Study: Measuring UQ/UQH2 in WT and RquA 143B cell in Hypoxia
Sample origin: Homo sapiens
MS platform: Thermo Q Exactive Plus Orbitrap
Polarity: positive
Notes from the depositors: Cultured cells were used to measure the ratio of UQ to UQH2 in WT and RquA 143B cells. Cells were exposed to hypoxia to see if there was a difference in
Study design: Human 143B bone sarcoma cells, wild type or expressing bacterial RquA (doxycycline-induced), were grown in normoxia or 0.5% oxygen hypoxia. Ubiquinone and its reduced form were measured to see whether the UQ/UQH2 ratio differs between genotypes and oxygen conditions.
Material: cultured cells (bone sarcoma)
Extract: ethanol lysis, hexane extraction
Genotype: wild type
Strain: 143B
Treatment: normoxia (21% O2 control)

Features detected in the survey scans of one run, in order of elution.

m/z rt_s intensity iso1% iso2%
813.643 488 4.8e4 - -
606.545 488 4.5e4 - -
841.762 489 1.7e5 - -
812.640 489 1.0e5 - -
749.589 489 4.8e4 - -
616.641 489 1.4e5 - -
770.624 490 1.7e5 - -
796.529 490 9.4e4 40 -
771.604 490 7.2e4 - -
815.574 490 4.7e4 - -
606.557 490 4.2e4 - -
896.718 490 7.0e4 - -
773.601 490 6.4e4 - -
804.585 490 5.3e4 - -
789.620 490 5.0e4 - -
881.763 490 4.8e4 - -
842.598 490 4.5e4 - -
879.751 490 4.3e4 - -
893.712 490 6.5e4 54 -
923.747 490 5.7e4 - -
925.736 490 4.2e4 - -
617.644 490 4.0e4 - -
813.642 491 4.9e4 - -
893.688 491 7.4e4 59 -
898.732 491 5.8e4 - -
921.730 491 5.6e4 - -
871.712 491 4.5e4 - -
616.628 492 1.3e5 - -
797.615 492 5.6e4 - -
797.525 492 4.8e4 - -
618.652 492 4.6e4 - -
840.514 492 4.3e4 - -
626.589 492 5.4e4 - -
851.561 492 5.2e4 - -
730.534 492 5.1e4 - -
773.584 493 5.7e4 - -
837.625 493 4.7e4 - -
606.544 493 4.3e4 - -
773.602 494 6.0e4 - -
797.639 494 5.4e4 - -
815.576 494 4.5e4 - -
772.603 495 1.1e5 - -
815.594 495 4.5e4 - -
797.616 497 5.4e4 - -
773.603 497 5.3e4 - -
770.602 498 1.4e5 - -
857.582 499 4.2e4 - -
797.617 499 4.9e4 - -
730.525 499 5.3e4 - -
858.583 500 5.0e4 - -
770.624 500 1.5e5 - -
771.605 500 6.9e4 - -
923.746 500 4.8e4 - -
797.639 501 5.4e4 - -
842.618 501 4.0e4 - -
797.527 501 4.8e4 - -
796.526 503 9.1e4 - -
616.627 503 1.3e5 - -
797.615 503 5.3e4 - -
963.837 504 5.1e4 64 -
772.582 504 1.2e5 - -
812.618 504 1.1e5 - -
626.596 504 5.6e4 38 -
979.808 504 5.0e4 74 -
618.641 504 4.4e4 - -
840.513 505 4.1e4 - -
772.603 505 1.1e5 - -
770.600 505 1.4e5 - -
797.526 505 4.2e4 - -
772.582 506 1.0e5 - -
771.627 506 6.8e4 - -
797.616 506 4.6e4 - -
919.708 506 4.4e4 66 -
812.643 506 9.5e4 - -
770.623 507 1.5e5 - -
616.641 507 1.4e5 - -
626.590 507 5.3e4 - -
840.529 507 4.2e4 - -
796.525 508 9.1e4 52 -
605.533 508 5.2e4 - -
617.632 508 4.2e4 - -
894.699 508 4.2e4 - -
772.602 508 1.1e5 - -
616.627 508 1.2e5 - -
937.824 508 9.0e4 74 -
796.537 508 9.0e4 - -
954.795 508 6.4e4 - -
773.602 509 6.6e4 - -
772.581 509 1.0e5 - -
953.792 510 9.7e4 - -
797.640 510 5.0e4 - -
812.642 511 1.1e5 39 -
796.539 511 8.2e4 - -
618.638 512 4.2e4 - -
797.617 512 5.1e4 - -
822.519 513 1.3e5 - -
797.528 513 5.2e4 - -
890.519 513 4.7e4 - -
771.627 513 6.6e4 - -
770.624 514 1.5e5 - -
812.643 515 9.5e4 47 -
749.573 515 5.0e4 - -
730.536 515 5.2e4 - -
797.617 515 5.3e4 - -
772.582 515 1.2e5 - -
616.627 515 1.2e5 - -
772.601 516 1.0e5 - -
770.601 518 1.6e5 - -
772.581 518 1.4e5 - -
796.536 518 1.2e5 52 -
927.774 518 1.1e5 56 31
893.710 518 7.5e4 57 -
730.527 518 7.1e4 - -
602.598 518 6.1e4 - -
626.591 518 5.7e4 - -
797.614 518 5.7e4 - -
618.647 518 4.9e4 - -
911.816 518 5.6e4 - -
749.587 518 4.4e4 - -
797.528 519 4.3e4 - -
773.602 519 6.2e4 - -
796.535 520 8.6e4 - -
730.532 520 4.8e4 - -
618.654 520 4.5e4 - -
797.640 520 5.2e4 - -
812.643 521 9.4e4 - -
772.602 521 1.2e5 50 -
616.627 522 1.1e5 - -
730.522 522 4.5e4 - -
773.585 522 5.3e4 - -
796.541 522 9.0e4 - -
605.534 523 4.5e4 - -
773.601 524 6.4e4 - -
789.898 524 1.6e5 - -
797.542 524 4.7e4 - -
617.632 524 4.3e4 - -
840.516 524 4.2e4 - -
773.583 525 5.8e4 - -
749.572 525 4.9e4 - -
616.627 525 1.3e5 - -
749.549 525 4.5e4 - -
605.549 526 6.6e4 - -
790.894 526 5.1e4 - -
813.653 526 4.3e4 - -
804.577 526 4.5e4 - -
616.642 527 1.2e5 - -
774.879 527 6.4e4 - -
626.585 528 4.2e4 - -
773.601 529 6.4e4 - -
840.515 529 4.4e4 - -
605.534 530 6.6e4 - -
797.615 530 5.9e4 - -
616.642 530 1.4e5 - -
626.592 530 6.1e4 - -
601.613 530 5.7e4 - -
616.627 531 1.3e5 - -
772.603 531 1.2e5 - -
822.522 531 1.5e5 - -
796.534 531 1.2e5 50 -
730.533 531 6.3e4 - -
804.590 531 5.8e4 53 -
840.531 531 4.4e4 - -
770.625 532 1.5e5 - -
796.530 533 1.2e5 - -
602.599 533 7.0e4 - -
605.548 533 6.8e4 - -
919.715 533 6.6e4 45 -
896.706 533 6.2e4 - -
894.707 533 5.1e4 - -
840.519 533 4.2e4 58 -
881.757 533 4.2e4 40 -
895.725 534 6.0e4 - -
616.642 534 1.4e5 - -
796.536 534 9.8e4 - -
605.534 534 6.8e4 - -
797.528 534 4.9e4 - -
840.512 534 4.6e4 - -
813.652 535 4.0e4 - -
896.730 536 4.6e4 - -
749.558 536 4.6e4 - -
840.530 536 4.5e4 - -
812.645 537 9.6e4 - -
773.601 537 6.7e4 - -
626.600 537 4.3e4 - -
618.636 537 4.0e4 - -
797.638 537 5.5e4 - -
770.603 537 1.5e5 - -
797.530 538 4.6e4 - -
616.627 538 1.1e5 - -
822.542 538 9.5e4 - -
618.651 538 4.1e4 46 -
797.637 539 5.9e4 - -
772.581 539 1.2e5 - -
616.643 540 1.2e5 - -
770.625 540 1.4e5 - -
772.602 540 1.2e5 - -
840.512 540 4.2e4 - -
605.533 540 5.6e4 - -
796.534 541 9.3e4 - -
730.531 541 5.7e4 - -
749.549 542 5.5e4 - -
605.533 543 7.5e4 - -
616.627 544 1.2e5 - -
602.597 544 5.8e4 - -
840.521 544 4.4e4 - -
617.632 544 4.2e4 - -
822.542 544 1.1e5 - -
797.614 544 5.9e4 - -
605.547 544 5.9e4 - -
860.619 544 5.5e4 - -
877.585 544 4.1e4 - -
772.582 545 1.4e5 - -
796.537 545 1.1e5 - -
626.590 545 5.0e4 - -
775.609 545 4.8e4 - -
813.657 545 4.4e4 - -
605.534 545 5.7e4 - -
616.641 546 1.6e5 - -
822.522 546 1.5e5 - -
743.566 546 5.5e4 - -
772.602 547 1.4e5 - -
797.535 547 5.4e4 - -
840.517 547 4.6e4 - -
869.819 548 4.2e4 - -
618.642 548 4.1e4 - -
981.275 548 5.9e4 - -
885.779 548 4.8e4 - -
772.601 550 1.4e5 - -
823.548 550 5.8e4 - -
730.519 550 5.6e4 - -
618.650 550 4.5e4 - -
616.643 551 1.3e5 - -
840.520 551 4.5e4 - -
822.522 551 1.3e5 - -
618.641 551 4.5e4 38 -
860.616 552 5.0e4 - -
626.592 553 5.3e4 - -
813.656 553 5.0e4 - -
616.627 554 1.2e5 - -
797.614 554 6.5e4 - -
605.549 554 6.3e4 - -
804.592 554 6.0e4 - -
874.556 554 5.7e4 - -
797.526 554 5.4e4 - -
602.601 554 5.0e4 - -
840.514 554 4.4e4 - -
898.733 554 4.3e4 - -
828.479 554 4.3e4 53 -
822.522 554 1.5e5 52 -
822.541 555 1.3e5 - -
730.530 555 6.7e4 - -
772.601 556 1.5e5 55 -
822.522 556 1.4e5 - -
616.628 556 1.1e5 44 -
749.532 556 7.4e4 - -
797.539 556 5.1e4 - -
789.625 556 4.3e4 - -
796.524 558 9.1e4 - -
984.274 558 5.5e4 57 -
817.585 559 4.7e4 - -
813.649 559 4.5e4 - -
616.642 559 1.2e5 - -
981.278 559 1.7e5 - -
983.277 559 1.0e5 - -
796.530 559 9.8e4 56 -
618.645 559 4.0e4 45 -
605.550 559 5.9e4 - -
982.276 561 1.6e5 - -
822.541 561 1.1e5 - -
840.512 561 4.3e4 - -
813.658 561 4.2e4 - -
605.534 562 6.7e4 - -
923.747 562 5.0e4 45 61
894.707 562 4.8e4 - -
840.521 562 4.6e4 - -
789.605 562 4.0e4 - -
778.578 562 4.2e4 - -
605.550 562 6.3e4 - -
618.653 562 4.2e4 - -
797.529 563 4.7e4 - -
616.628 563 1.2e5 - -
796.608 564 1.3e5 44 -
840.516 567 4.7e4 - -
772.601 567 1.6e5 - -
616.642 567 1.4e5 - -
822.541 567 1.2e5 - -
797.637 567 7.4e4 - -
896.717 567 6.2e4 - -
775.610 567 5.7e4 - -
617.633 567 4.6e4 - -
872.555 567 4.4e4 - -
828.481 567 4.2e4 - -
838.487 567 4.2e4 - -
605.534 568 6.3e4 - -
797.615 568 6.2e4 - -
616.628 568 1.2e5 - -
822.522 568 1.4e5 - -
796.537 568 1.3e5 - -
605.549 568 6.4e4 - -
823.546 570 6.5e4 - -
797.632 571 6.7e4 - -
618.652 571 4.9e4 - -
773.600 572 8.5e4 - -
797.615 572 5.9e4 - -
773.584 572 6.6e4 - -
797.526 573 4.5e4 - -
822.522 574 1.3e5 - -
797.638 574 6.3e4 - -
813.657 574 4.7e4 - -
626.597 574 4.3e4 - -
840.519 576 4.7e4 - -
797.533 577 4.6e4 - -
626.593 577 4.9e4 - -
796.536 577 9.6e4 - -
982.830 577 4.3e4 48 -
919.714 577 4.3e4 72 -
896.719 577 5.5e4 - -
898.732 577 4.8e4 - -
879.750 577 4.3e4 52 -
823.529 579 7.0e4 - -
797.542 579 4.8e4 - -
840.521 579 4.4e4 - -
981.826 580 6.8e4 - -
894.709 580 4.5e4 - -
872.556 580 4.2e4 - -
812.620 580 1.4e5 - -
893.708 581 4.6e4 - -
850.558 582 1.7e5 - -
848.544 582 1.1e5 - -
876.569 582 1.1e5 - -
892.544 582 7.1e4 - -
867.540 582 6.6e4 46 -
880.490 582 4.0e4 - -
874.558 582 9.0e4 53 -
842.612 582 1.2e5 61 -
872.551 582 1.0e5 - -
616.638 582 8.0e4 - -
879.495 582 6.2e4 - -
613.339 582 4.9e4 - -
816.047 582 7.5e4 - -
709.550 582 9.8e4 - -
864.658 582 7.3e4 - -
760.964 582 5.9e4 - -
639.571 583 1.3e5 - -
710.515 583 1.1e5 - -
715.531 583 1.0e5 - -
868.508 583 8.3e4 - -
600.506 583 1.5e5 - -
872.521 583 1.3e5 - -
849.625 583 9.9e4 - -
846.625 583 9.0e4 - -
826.053 583 1.4e5 - -
766.010 583 1.3e5 - -
874.500 583 1.2e5 - -
747.013 583 1.0e5 - -
656.570 583 9.9e4 - -
699.522 583 5.3e4 - -
813.043 583 1.8e5 - -
825.049 583 1.2e5 - -
664.515 583 8.0e4 - -
735.709 583 6.5e4 - -
811.040 583 1.5e5 - -
655.569 583 1.5e5 - -
747.021 583 1.3e5 - -
608.510 583 7.6e4 - -
817.021 583 1.8e5 - -
812.052 583 1.7e5 - -
845.000 583 1.5e5 - -
866.506 583 1.4e5 - -
631.566 583 1.2e5 - -
764.024 583 1.1e5 - -
766.029 583 1.7e5 - -
874.486 583 1.6e5 - -
900.488 583 1.5e5 - -
869.496 583 1.3e5 - -
739.526 583 1.2e5 - -
841.006 583 1.1e5 - -
872.010 583 9.9e4 - -
899.513 583 1.6e5 - -
863.999 583 1.6e5 - -
849.999 583 1.4e5 - -
827.587 583 1.3e5 - -
765.029 583 1.2e5 - -
876.016 583 1.1e5 - -
820.063 584 1.7e5 - -
834.003 584 1.6e5 - -
878.491 584 1.6e5 - -
849.001 584 1.4e5 - -
758.049 584 1.4e5 - -
868.001 584 1.3e5 - -
865.018 584 9.7e4 - -
752.033 584 9.6e4 - -
749.027 584 7.5e4 - -
651.531 584 6.0e4 - -
851.004 584 1.7e5 - -
759.031 584 1.6e5 - -
697.900 584 1.4e5 - -
858.507 584 1.2e5 94 -
797.450 584 1.0e5 - -
756.025 584 1.6e5 - -
